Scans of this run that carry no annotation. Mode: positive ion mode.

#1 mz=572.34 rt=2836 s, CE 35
strong (>30%): 473.40 376.36
medium (5-30%): 441.35 554.35 245.13
weak (<5%): 197.07

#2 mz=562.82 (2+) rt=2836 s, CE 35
strong (>30%): 827.52 880.55
medium (5-30%): 298.11 828.52 245.20 199.08 639.42 752.46 881.67 253.14

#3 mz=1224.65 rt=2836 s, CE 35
strong (>30%): 1184.64 1151.86
medium (5-30%): 1078.11 1114.45 1073.98 1191.32 1170.25 942.95 899.00 1207.70 1199.77 893.97 1208.39 1002.86 1178.44 731.01 1161.19 1188.23 1119.28 838.92 1095.00 1080.99 1020.82 672.53 1061.17 1034.67 884.57 1104.45
weak (<5%): 1197.22 984.89 719.52 1167.91 957.66 1042.43 1082.61 952.84

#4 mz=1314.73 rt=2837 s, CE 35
strong (>30%): 1288.87 1296.10
medium (5-30%): 1279.97 1259.19 1179.07 1218.86 1282.65 1237.48 580.35 1265.02 1292.84 1191.85 1202.39 1158.56 1301.53 1189.40 1289.62 1294.77 1210.24 1187.16 1118.03 1269.98 1104.50 1151.85 1271.62 898.63 1231.83 887.46
weak (<5%): 1079.26 880.66 967.97 1220.65

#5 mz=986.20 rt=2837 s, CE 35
strong (>30%): 969.57
medium (5-30%): 965.73 900.29 754.57 881.83 856.23 941.48 971.33 950.20 868.48 895.80 970.60 826.23 959.29 925.49 946.23 935.61 748.26 929.80 973.77 937.93 865.11 966.48 495.55 863.94 934.44 786.49 731.50 742.66 795.39 892.55 792.77 953.16 844.20 943.08 955.05

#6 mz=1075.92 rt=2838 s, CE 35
strong (>30%): 952.84 1005.12 412.45 625.61 978.66 643.31 543.67 701.25 661.37 865.61 530.39 1031.68 853.43 731.54 882.77
medium (5-30%): 1054.08 621.59 671.67 871.28 995.83 804.38 742.26 843.63 880.32 773.32 646.45 312.62 438.27 905.87 639.29 800.17 1058.52

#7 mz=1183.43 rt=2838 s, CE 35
strong (>30%): 1105.93 454.47 1155.76 827.48
medium (5-30%): 828.82 584.35 1078.42 840.44 898.94 939.76

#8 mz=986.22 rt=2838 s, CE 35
strong (>30%): 967.98 965.42 899.97 917.99 963.50 966.19 785.83 964.50 938.39 937.57 879.49
medium (5-30%): 719.03 970.19 871.11 731.60 725.63 831.01 742.50 960.88 495.80 754.83 625.32 942.11 894.99 901.51 653.65 955.92 404.85 864.45 956.90 790.60 758.35 793.19 624.46 846.36 915.39

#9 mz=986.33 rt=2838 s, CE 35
strong (>30%): 856.11
medium (5-30%): 836.04 795.89 608.29 538.07 821.05 386.88 967.87 970.00

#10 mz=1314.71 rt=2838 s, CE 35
strong (>30%): 1295.81 1218.06
medium (5-30%): 1189.63 847.86 1162.82 1263.76 1201.99 1083.83 1133.14 1205.86 1275.46 1296.55 1269.87 1292.06 803.14 1007.77 907.04 998.77 956.71 1087.26 1094.68 526.65 802.11 876.25 1199.35 804.61 1252.69
weak (<5%): 779.71 860.63 1288.63

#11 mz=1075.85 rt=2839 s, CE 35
strong (>30%): 817.73 967.67 897.13 976.27 743.51 742.48 917.44 1039.42 953.39 673.56 1011.19 951.69
medium (5-30%): 625.32 534.36 567.60 725.26 857.27 920.72 1058.88 1006.82 864.61 653.72 889.60 918.60 607.45 768.70 623.57 584.77 971.55 643.17 599.56 529.43 1005.89 944.83 969.21
weak (<5%): 685.64

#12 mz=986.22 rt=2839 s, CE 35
strong (>30%): 939.62 897.06 941.34
medium (5-30%): 969.72 915.86 847.04 968.56 462.20 539.34 602.65 694.48 840.76

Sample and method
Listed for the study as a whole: food metagenome, blank sample
Instrument: LTQ-FT (Thermo Fisher Scientific)
Sample: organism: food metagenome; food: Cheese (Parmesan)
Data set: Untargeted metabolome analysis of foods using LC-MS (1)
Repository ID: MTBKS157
